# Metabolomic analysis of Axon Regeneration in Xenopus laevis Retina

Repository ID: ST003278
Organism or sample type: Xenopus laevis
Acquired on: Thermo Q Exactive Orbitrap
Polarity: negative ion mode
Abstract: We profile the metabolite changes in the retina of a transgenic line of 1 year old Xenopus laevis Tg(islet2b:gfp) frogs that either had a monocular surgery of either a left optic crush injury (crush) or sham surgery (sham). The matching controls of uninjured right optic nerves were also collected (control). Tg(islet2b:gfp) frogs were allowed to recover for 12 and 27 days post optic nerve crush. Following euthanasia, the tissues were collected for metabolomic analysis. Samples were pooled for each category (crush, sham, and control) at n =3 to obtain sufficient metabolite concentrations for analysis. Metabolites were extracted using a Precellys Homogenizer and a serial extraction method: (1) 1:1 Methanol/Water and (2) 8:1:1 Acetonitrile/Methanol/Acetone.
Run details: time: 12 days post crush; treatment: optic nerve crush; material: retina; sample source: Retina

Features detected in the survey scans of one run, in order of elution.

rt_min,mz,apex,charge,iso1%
2.14,144.9224,1.1e4,-,-
2.16,87.7117,2.9e4,-,-
2.16,204.7933,1.6e4,-,-
2.16,87.7102,1.5e4,-,-
2.16,291.7001,1.2e4,-,-
2.19,314.1125,2.1e4,-,-
2.19,248.7409,1.6e4,-,-
2.19,245.9472,1.4e4,-,-
2.19,327.6596,1.1e4,-,-
2.19,162.9021,1.1e4,-,-
2.21,200.1187,3.6e5,-,-
2.21,128.0165,8.3e4,1,14
2.21,202.1079,4.3e4,-,-
2.21,172.0922,4.1e4,-,-
2.21,231.0707,4.0e4,-,-
2.21,228.0511,4.0e4,-,-
2.21,418.0809,2.4e4,-,-
2.21,172.0270,1.5e4,-,-
2.21,172.1089,1.2e4,-,-
2.21,218.0125,1.1e4,-,-
2.24,160.8414,1.8e5,-,-
2.30,82.9528,2.8e5,-,-
2.30,137.0081,2.5e5,-,-
2.30,172.0903,9.0e4,-,-
2.30,248.9604,5.2e4,-,-
2.30,130.0135,2.8e4,-,-
2.30,172.1473,2.8e4,-,-
2.30,236.0926,2.4e4,-,-
2.30,166.0037,1.9e4,-,-
2.30,172.0763,1.7e4,-,-
2.30,257.7336,1.7e4,-,-
2.30,172.0722,1.6e4,-,-
2.30,126.9039,1.5e4,-,-
2.30,87.7123,1.3e4,-,-
2.30,144.9224,1.1e4,-,-
2.31,172.1096,1.6e4,-,-
2.33,124.9232,2.8e5,-,-
2.33,159.8684,8.7e4,-,-
2.33,137.0234,2.9e4,-,-
2.35,173.0842,3.5e5,1,10
2.35,158.9901,2.7e5,-,-
2.35,172.0831,1.6e5,-,-
2.35,193.8149,1.6e5,-,-
2.35,203.8192,1.2e5,-,-
2.35,87.7156,5.0e4,-,-
2.35,789.4510,5.0e4,-,-
2.35,293.1759,3.8e4,-,-
2.35,231.0706,3.5e4,-,-
2.35,259.0010,3.3e4,-,-
2.35,247.1281,2.8e4,-,-
2.35,134.0461,2.1e4,-,-
2.37,257.8191,1.3e5,-,-
2.37,255.8220,1.0e5,-,-
2.37,345.1833,6.4e4,-,-
2.37,91.8758,3.5e4,-,-
2.37,116.0205,2.4e4,-,-
2.37,182.9878,2.3e4,-,-
2.40,201.8211,4.1e5,-,-
2.40,204.7910,4.0e5,-,-
2.40,105.0181,4.0e5,-,-
2.40,157.8715,3.9e5,-,-
2.40,136.8609,3.5e5,-,-
2.40,182.8098,3.1e5,-,-
2.40,157.8702,2.7e5,-,-
2.40,186.0013,2.7e5,-,-
2.40,199.8231,2.7e5,-,-
2.40,170.8701,2.3e5,-,-
2.40,226.7606,2.2e5,-,-
2.40,231.8103,2.0e5,-,-
2.40,125.8992,1.9e5,-,-
2.40,313.6958,1.9e5,-,-
2.40,227.7936,1.9e5,-,-
2.40,159.8685,1.8e5,-,-
2.40,311.6978,1.7e5,-,-
2.40,235.9259,1.7e5,-,-
2.40,138.8591,1.7e5,-,-
2.40,142.8957,1.6e5,-,-
2.40,233.8082,1.6e5,-,-
2.40,191.8545,1.2e5,-,-
2.40,172.8670,1.2e5,-,-
2.40,158.8458,1.2e5,-,-
2.40,167.8508,1.1e5,-,-
2.40,169.8487,1.1e5,-,-
2.40,246.8048,9.6e4,-,-
2.40,228.9938,6.6e4,-,-
2.40,250.7389,6.4e4,-,-
2.40,144.8927,5.9e4,-,-
2.40,258.0464,5.6e4,-,-
2.40,315.6937,5.4e4,-,-
2.40,328.1279,5.1e4,-,-
2.40,130.0499,4.5e4,-,-
2.40,219.0902,4.4e4,-,-
2.40,105.9596,4.4e4,-,-
2.40,305.9633,3.8e4,-,-
2.40,138.0186,3.4e4,-,-
2.40,131.0703,3.2e4,-,-
2.40,252.7365,3.0e4,-,-
2.40,188.8435,2.8e4,-,-
2.40,186.8455,2.7e4,-,-
2.40,311.1687,2.6e4,-,-
